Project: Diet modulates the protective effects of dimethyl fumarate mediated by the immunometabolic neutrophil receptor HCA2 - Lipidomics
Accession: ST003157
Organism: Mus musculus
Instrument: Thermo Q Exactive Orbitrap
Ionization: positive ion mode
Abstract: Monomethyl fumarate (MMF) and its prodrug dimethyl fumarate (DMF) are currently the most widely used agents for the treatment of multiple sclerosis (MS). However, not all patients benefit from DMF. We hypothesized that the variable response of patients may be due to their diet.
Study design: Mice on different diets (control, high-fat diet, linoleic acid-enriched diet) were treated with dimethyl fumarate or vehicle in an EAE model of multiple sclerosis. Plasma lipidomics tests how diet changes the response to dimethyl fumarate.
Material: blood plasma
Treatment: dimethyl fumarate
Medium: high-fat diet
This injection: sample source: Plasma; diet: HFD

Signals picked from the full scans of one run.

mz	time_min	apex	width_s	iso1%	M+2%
548.505	13.59	4.4e5	10	35	-
569.435	13.59	3.1e5	10	41	-
850.670	13.62	1.8e6	24	55	12
872.654	13.62	8.8e5	21	55	-
968.714	13.62	3.0e5	13	-	-
765.563	13.65	4.2e5	14	-	-
766.573	13.65	3.8e5	14	39	-
1040.579	13.67	2.6e5	40	58	20
565.568	13.71	2.2e6	11	41	8
587.550	13.71	1.5e6	11	40	-
665.589	13.71	3.5e5	15	44	-
761.655	13.71	2.9e5	18	47	-
814.571	13.71	1.9e5	30	-	-
310.311	13.71	1.8e5	11	-	-
852.647	13.73	9.0e5	19	49	-
810.639	13.73	7.2e5	21	-	-
1108.568	13.73	1.8e5	37	75	-
639.572	13.78	6.8e5	15	43	-
803.581	13.78	2.4e5	12	-	-
831.696	13.81	1.8e6	14	56	15
855.623	13.81	3.6e5	13	48	-
860.578	13.81	3.0e5	13	60	-
882.561	13.81	2.4e5	14	61	-
846.638	13.85	3.3e6	26	55	-
853.682	13.85	4.8e5	16	47	-
764.642	13.85	3.1e5	13	57	-
756.592	13.85	2.5e5	16	72	-
782.655	13.85	2.1e5	13	-	-
821.651	13.87	9.4e6	14	49	13
1492.889	13.87	7.9e6	12	85	40
1487.934	13.87	6.4e6	12	82	39
1514.870	13.87	1.7e6	12	95	39
768.930	13.87	1.4e6	13	76	-
889.640	13.87	1.3e6	16	49	13
804.635	13.87	9.8e5	16	51	17
868.620	13.87	7.4e5	16	56	-
1515.373	13.87	6.6e5	10	237	-
1452.897	13.87	4.7e5	12	81	51
957.628	13.87	4.2e5	20	53	17
1503.877	13.87	3.6e5	10	163	-
1168.262	13.87	3.0e5	12	108	-
1599.848	13.87	2.7e5	13	79	42
1025.616	13.87	2.6e5	20	58	-
1572.831	13.87	2.4e5	13	81	68
836.917	13.87	2.3e5	13	70	-
1517.879	13.87	2.1e5	12	-	-
1508.856	13.87	1.8e5	10	76	30
1267.829	13.87	1.7e5	25	65	35
835.667	13.92	9.8e5	18	50	10
1582.859	13.92	7.2e5	15	89	43
844.688	13.92	4.2e5	11	50	-
682.636	13.92	3.9e5	11	44	-
730.613	13.92	3.3e5	38	51	-
964.731	13.92	2.7e5	12	89	-
986.717	13.92	2.7e5	12	67	-
641.512	13.92	2.0e5	16	-	-
1650.849	13.92	2.0e5	16	105	49
813.685	13.95	3.1e6	18	45	11
1197.799	13.95	3.1e5	11	65	26
918.697	13.95	2.0e5	14	-	-
903.656	13.95	2.0e5	23	48	-
629.513	14.01	2.1e5	11	40	-
780.593	14.03	2.7e6	13	48	11
776.619	14.03	2.3e6	19	50	13
667.529	14.03	1.7e6	16	44	12
805.681	14.03	1.5e6	13	52	13
802.577	14.03	6.6e5	13	47	-
824.558	14.03	4.8e5	11	52	-
830.607	14.03	4.4e5	13	56	-
798.600	14.03	3.7e5	19	60	-
662.574	14.03	3.5e5	18	-	-
1010.724	14.03	3.5e5	11	72	41
756.627	14.03	3.2e5	43	42	-
591.573	14.03	2.2e5	13	37	-
892.544	14.03	2.1e5	13	47	-
1524.915	14.03	1.8e5	13	84	34
693.545	14.07	2.6e6	11	49	12
874.670	14.07	7.6e5	19	53	-
829.682	14.07	7.5e5	13	52	-
688.589	14.07	7.1e5	11	51	13
671.563	14.07	4.5e5	11	53	12
709.518	14.07	2.8e5	11	45	-
1519.964	14.07	2.7e5	11	84	35
1502.935	14.07	2.6e5	11	72	30
533.457	14.07	2.1e5	11	36	-
653.552	14.07	1.8e5	11	55	-
960.532	14.07	1.8e5	11	43	-
825.657	14.10	3.4e6	22	28	17
768.592	14.13	3.9e5	17	47	-
656.621	14.13	2.9e5	12	47	-
818.674	14.13	2.0e5	7	57	-
773.655	14.16	8.4e6	22	51	13
795.637	14.16	2.0e6	20	48	13
863.628	14.16	5.1e5	19	-	-
931.613	14.16	2.1e5	24	54	-
506.530	14.19	1.2e6	13	39	6
719.559	14.19	1.8e5	11	41	-
864.649	14.23	2.8e6	18	57	-
802.633	14.26	6.1e6	21	48	-
804.590	14.26	2.9e6	20	54	-
824.617	14.26	8.3e5	24	45	-
848.557	14.26	6.3e5	11	47	-
825.687	14.26	5.9e5	15	67	-
886.631	14.26	3.7e5	17	63	-
892.603	14.26	2.9e5	24	57	-
916.543	14.26	2.7e5	11	51	-
984.530	14.26	2.3e5	13	60	-
1171.782	14.26	2.3e5	13	78	39
809.679	14.26	2.1e5	17	63	-
1149.802	14.26	2.1e5	15	66	35
870.635	14.29	8.6e5	15	54	-
840.611	14.29	3.6e5	18	-	-
890.654	14.29	2.6e5	15	-	-
663.573	14.29	2.0e5	15	45	-
938.622	14.29	2.0e5	20	44	-
866.663	14.31	9.1e6	18	55	17
848.652	14.31	5.8e6	20	56	-
888.645	14.31	1.2e6	15	-	-
876.683	14.31	6.7e5	23	66	-
831.696	14.31	5.7e5	18	51	-
862.593	14.31	4.2e5	15	35	-
857.638	14.31	3.9e5	15	-	-
968.710	14.31	3.8e5	13	70	27
956.634	14.31	3.3e5	18	-	-
884.575	14.31	3.0e5	13	55	20
878.659	14.31	2.7e5	21	65	23
815.215	14.31	1.9e5	9	76	88
818.646	14.34	1.0e6	16	58	18
874.266	14.34	4.0e5	11	78	54
778.656	14.34	3.1e5	14	51	-
1203.807	14.34	1.9e5	9	92	-
666.639	14.38	7.5e5	12	42	-
803.665	14.38	4.5e5	9	67	-
873.267	14.38	3.8e5	9	-	-
936.704	14.38	2.4e5	15	77	-
841.615	14.38	1.9e5	18	-	-
822.635	14.41	8.8e6	17	50	-
641.586	14.41	2.0e6	17	53	15
844.618	14.41	9.8e5	17	48	-
828.692	14.41	8.1e5	12	-	-
1181.824	14.41	3.9e5	11	59	-
900.683	14.41	3.8e5	22	59	-
256.300	14.41	3.3e5	168	-	-
690.508	14.41	2.7e5	80	46	-
796.668	14.41	2.1e5	9	67	-
648.628	14.41	2.1e5	9	-	-
607.390	14.41	2.0e5	17	-	-
1177.781	14.41	1.8e5	8	-	-
569.432	14.44	9.1e6	15	37	8
531.477	14.44	7.8e6	13	38	7
1078.973	14.44	7.6e6	13	74	30
782.605	14.44	5.9e6	13	48	12
1083.928	14.44	5.6e6	13	75	33
576.534	14.44	2.1e6	19	38	11
826.571	14.44	9.7e5	26	50	-
535.472	14.44	9.4e5	13	37	-
663.453	14.44	8.9e5	26	47	10
492.441	14.44	7.3e5	13	34	-
549.471	14.44	6.1e5	10	-	-
479.409	14.44	5.9e5	13	33	-
685.551	14.44	5.2e5	114	51	-
1099.902	14.44	4.3e5	15	90	42
401.341	14.44	3.9e5	13	-	-
894.556	14.44	3.4e5	15	51	-
832.620	14.44	2.9e5	12	-	-
912.606	14.44	2.8e5	17	61	-
962.542	14.44	2.6e5	13	60	-
712.488	14.44	2.5e5	50	48	-
549.450	14.44	2.5e5	11	-	-
744.591	14.44	2.4e5	13	66	-
704.558	14.44	2.2e5	13	-	-
359.330	14.44	1.9e5	13	-	-
748.621	14.49	5.9e6	28	46	13
591.495	14.49	1.5e6	13	37	-
475.378	14.49	3.2e5	13	-	-
1121.963	14.49	2.4e5	11	-	-
962.720	14.49	2.3e5	13	70	-
553.502	14.49	2.1e5	13	-	-
986.721	14.54	5.9e6	13	65	22
821.650	14.54	4.2e6	22	-	-
1484.919	14.54	1.4e6	13	-	-
889.639	14.54	1.1e6	20	47	-
640.624	14.54	7.6e5	10	40	-
1008.702	14.54	6.6e5	12	64	21
957.627	14.54	5.1e5	20	39	-
752.639	14.54	4.9e5	15	-	-
793.634	14.54	4.6e5	17	-	-
1025.614	14.54	4.3e5	17	39	-
771.605	14.54	3.7e5	24	-	-
1030.685	14.54	3.4e5	13	77	-
756.590	14.54	2.4e5	17	45	-
1093.601	14.54	2.3e5	17	60	-
879.610	14.54	1.8e5	12	75	-
577.519	14.59	3.4e6	12	42	-
612.556	14.59	2.2e6	12	39	8
730.574	14.59	1.4e6	12	42	-
1147.982	14.59	1.0e6	12	78	-
627.534	14.59	3.8e5	12	-	-
752.558	14.59	3.1e5	17	60	-
693.543	14.59	2.8e5	12	-	-
313.273	14.59	2.3e5	12	-	-
774.540	14.59	2.0e5	17	-	-
622.611	14.59	1.8e5	10	-	-
806.606	14.63	4.9e6	12	56	-
667.527	14.63	3.3e6	12	46	12
828.588	14.63	1.1e6	12	52	-
662.572	14.63	9.6e5	15	51	-
850.571	14.63	7.8e5	12	48	-
665.587	14.63	6.9e5	14	48	-
1212.035	14.63	4.4e5	10	93	-
972.734	14.63	4.2e5	14	59	-
633.485	14.63	4.2e5	10	31	-
986.548	14.63	2.8e5	10	51	-
685.499	14.63	2.0e5	10	-	-
603.534	14.66	4.8e6	14	43	9
719.558	14.66	1.2e6	9	54	-
1239.053	14.66	8.7e5	9	-	-
339.289	14.66	7.0e5	12	23	-
1175.002	14.66	4.9e5	9	-	-
714.603	14.66	4.0e5	9	-	-
918.558	14.66	3.4e5	12	-	-
994.716	14.66	2.9e5	18	-	-
838.591	14.66	2.4e5	20	49	-
638.572	14.70	3.8e6	14	46	15
659.501	14.70	1.0e6	9	-	-
850.667	14.75	8.5e6	22	51	-
796.618	14.75	1.8e6	16	42	-
872.649	14.75	1.8e6	11	48	-
794.641	14.75	1.3e6	35	-	-
770.603	14.75	7.1e5	32	-	-
774.636	14.77	9.0e6	25	52	13
846.632	14.77	6.2e6	19	54	-
1456.201	14.77	3.6e6	10	110	-
971.639	14.77	3.1e6	25	53	14
798.636	14.77	2.2e6	16	41	-
828.642	14.77	1.6e6	16	47	-
1039.626	14.77	1.5e6	10	57	18
802.572	14.77	1.5e6	12	57	-
920.642	14.77	1.2e6	25	54	-
1616.247	14.77	1.2e6	10	58	-
1107.616	14.77	9.5e5	10	-	-
917.668	14.77	9.3e5	22	61	-
892.677	14.77	8.8e5	15	67	-
820.619	14.77	4.2e5	19	-	-
985.657	14.77	4.1e5	25	90	-
916.677	14.77	3.8e5	10	-	-
988.631	14.77	3.1e5	22	-	-
1275.995	14.82	6.3e6	10	104	-
1648.842	14.82	5.6e6	10	98	-
1716.327	14.82	5.1e6	13	109	68
1682.834	14.82	3.4e6	8	85	-
1683.335	14.82	3.2e6	8	60	14
836.165	14.82	2.6e6	16	23	-
1637.330	14.82	2.4e6	10	139	74
1659.307	14.82	2.4e6	13	114	74
1593.264	14.82	2.1e6	10	117	80
1643.281	14.82	1.8e6	8	53	-
1231.514	14.82	1.6e6	10	-	-
1309.990	14.82	1.6e6	16	166	-
1637.849	14.82	1.3e6	12	248	-
1634.323	14.82	1.2e6	10	92	-
898.665	14.82	1.1e6	22	62	-
1716.829	14.82	1.1e6	8	-	-
1271.487	14.82	9.1e5	15	120	-
1785.319	14.82	9.0e5	13	-	-
1643.782	14.82	8.5e5	10	113	-
1654.327	14.82	8.2e5	15	-	-
1247.485	14.82	8.2e5	10	138	-
2055.173	14.82	7.8e5	10	-	-
869.656	14.82	7.2e5	16	119	-
1284.495	14.82	7.1e5	13	161	-
1343.985	14.82	6.7e5	15	160	-
904.152	14.82	6.6e5	13	-	-
1378.475	14.82	6.4e5	13	-	-
1633.299	14.82	5.8e5	16	-	-
1731.338	14.82	5.5e5	22	-	-
1621.288	14.82	5.3e5	16	-	-
718.609	14.82	5.3e5	16	-	-
1318.983	14.82	5.1e5	21	-	-
1305.974	14.82	3.6e5	28	-	-
938.147	14.82	3.1e5	13	-	-
876.681	14.86	8.1e6	19	62	17
851.636	14.86	3.8e6	19	64	20
962.718	14.86	2.8e6	19	59	-
814.623	14.86	2.4e6	25	-	-
1577.620	14.86	2.4e6	12	161	-
744.625	14.86	2.1e6	22	52	-
795.673	14.86	1.9e6	12	47	-
1996.450	14.86	1.9e6	9	-	-
1995.948	14.86	1.6e6	12	-	-
2297.593	14.86	1.6e6	9	161	-
1588.611	14.86	1.6e6	12	158	-
776.590	14.86	1.6e6	16	63	-
1984.959	14.86	1.2e6	12	-	-
872.729	14.86	8.5e5	16	52	-
2319.571	14.86	7.8e5	12	-	-
1171.281	14.86	7.0e5	12	127	-
832.618	14.86	4.3e5	16	-	-
732.588	14.91	2.1e6	14	37	-
1182.273	14.91	1.3e6	12	167	-
1466.904	14.91	1.2e6	12	94	86
835.581	14.91	1.0e6	19	-	-
2321.583	14.91	9.4e5	12	-	-
1216.266	14.91	5.4e5	12	93	-
906.659	14.91	4.9e5	16	-	-
897.634	14.91	3.9e5	19	-	-
972.140	14.91	2.7e5	16	-	-
808.621	14.96	1.2e6	15	-	-
585.429	14.96	1.1e6	9	-	-
1528.879	14.96	1.1e6	14	69	-
775.935	14.96	1.0e6	12	164	-
591.570	14.96	7.7e5	12	-	-
1636.325	14.96	7.7e5	19	-	-
776.438	14.96	6.9e5	15	-	-
1053.642	14.96	4.5e5	22	-	-
1318.484	14.96	4.0e5	28	-	-
766.606	14.96	3.5e5	31	-	-
838.628	15.01	3.8e6	18	44	-
1625.289	15.01	1.4e6	15	67	-
994.724	15.01	1.1e6	12	69	-
669.541	15.01	8.6e5	9	51	-
1263.494	15.01	7.2e5	12	-	-
1603.308	15.01	5.8e5	18	132	66
664.586	15.01	5.6e5	9	-	-
890.660	15.01	4.8e5	12	-	-
667.601	15.01	4.3e5	15	-	-
1175.607	15.01	2.6e5	18	-	-
812.613	15.06	9.3e6	18	59	-
1622.326	15.06	7.2e6	12	104	49
1600.349	15.06	1.6e6	9	100	61
880.601	15.06	1.4e6	18	71	20
787.729	15.06	1.1e6	18	-	-
1228.994	15.06	1.0e6	12	116	-
1690.314	15.06	8.1e5	9	85	-
823.157	15.06	6.8e5	12	-	-
1281.839	15.06	6.6e5	21	-	-
1578.296	15.06	6.1e5	12	-	-
616.563	15.06	6.0e5	9	-	-
906.615	15.06	3.9e5	22	-	-
935.593	15.06	3.3e5	19	-	-
841.674	15.06	2.4e5	15	-	-
877.638	15.11	8.7e6	15	54	15
1596.311	15.11	7.0e6	12	105	55
756.590	15.11	2.2e6	12	48	-
643.526	15.11	2.1e6	15	49	-
1574.328	15.11	1.9e6	12	110	-
1430.185	15.11	1.5e6	12	100	-
825.622	15.11	1.5e6	15	52	24
750.575	15.11	1.1e6	15	36	-
819.693	15.11	1.1e6	18	53	-
638.572	15.11	1.1e6	12	-	-
894.628	15.11	1.0e6	24	60	-
1215.989	15.11	9.5e5	12	150	-
1237.477	15.11	9.3e5	10	-	-
1202.982	15.11	8.8e5	10	175	-
1664.297	15.11	8.3e5	12	117	-
867.609	15.11	7.7e5	18	-	-
891.654	15.11	7.7e5	12	-	-
1249.981	15.11	6.2e5	12	129	-
769.656	15.11	5.2e5	15	-	-
1609.302	15.11	4.9e5	28	76	-
959.640	15.11	3.8e5	18	-	-
770.641	15.11	3.5e5	34	-	-
778.573	15.11	3.4e5	12	-	-
771.641	15.11	2.9e5	15	-	-
804.550	15.11	2.3e5	22	-	-
641.586	15.16	2.7e6	12	42	12
945.625	15.16	2.3e6	18	43	-
839.700	15.16	2.0e6	15	61	12
804.586	15.16	1.9e6	12	47	-
842.663	15.16	1.7e6	34	57	-
823.636	15.16	1.6e6	18	-	-
1013.613	15.16	1.3e6	19	53	-
826.569	15.16	8.7e5	15	-	-
1569.267	15.16	8.6e5	21	97	-
1081.600	15.16	8.4e5	19	54	17
1591.248	15.16	6.1e5	12	-	-
861.684	15.16	5.3e5	15	-	-
1614.232	15.16	4.6e5	12	-	-
870.635	15.16	4.1e5	15	-	-
844.146	15.16	3.6e5	12	-	-
894.559	15.16	3.2e5	12	-	-
962.615	15.16	3.2e5	24	-	-
869.609	15.16	3.1e5	15	-	-
1027.629	15.16	3.0e5	21	-	-
846.718	15.16	2.9e5	15	-	-
862.671	15.16	2.8e5	15	-	-
962.544	15.16	2.7e5	12	-	-
1003.584	15.16	2.6e5	18	-	-
1098.591	15.16	1.9e5	18	-	-
1030.602	15.16	1.9e5	21	-	-
1619.326	15.22	4.6e6	9	108	57
668.596	15.22	2.9e6	13	46	-
892.681	15.22	2.9e6	16	57	18
628.603	15.22	1.7e6	9	43	-
852.683	15.22	1.6e6	41	54	9
1645.345	15.22	1.2e6	9	104	59
612.608	15.22	9.1e5	10	-	-
1642.340	15.22	8.9e5	10	94	53
646.613	15.22	7.3e5	10	55	-
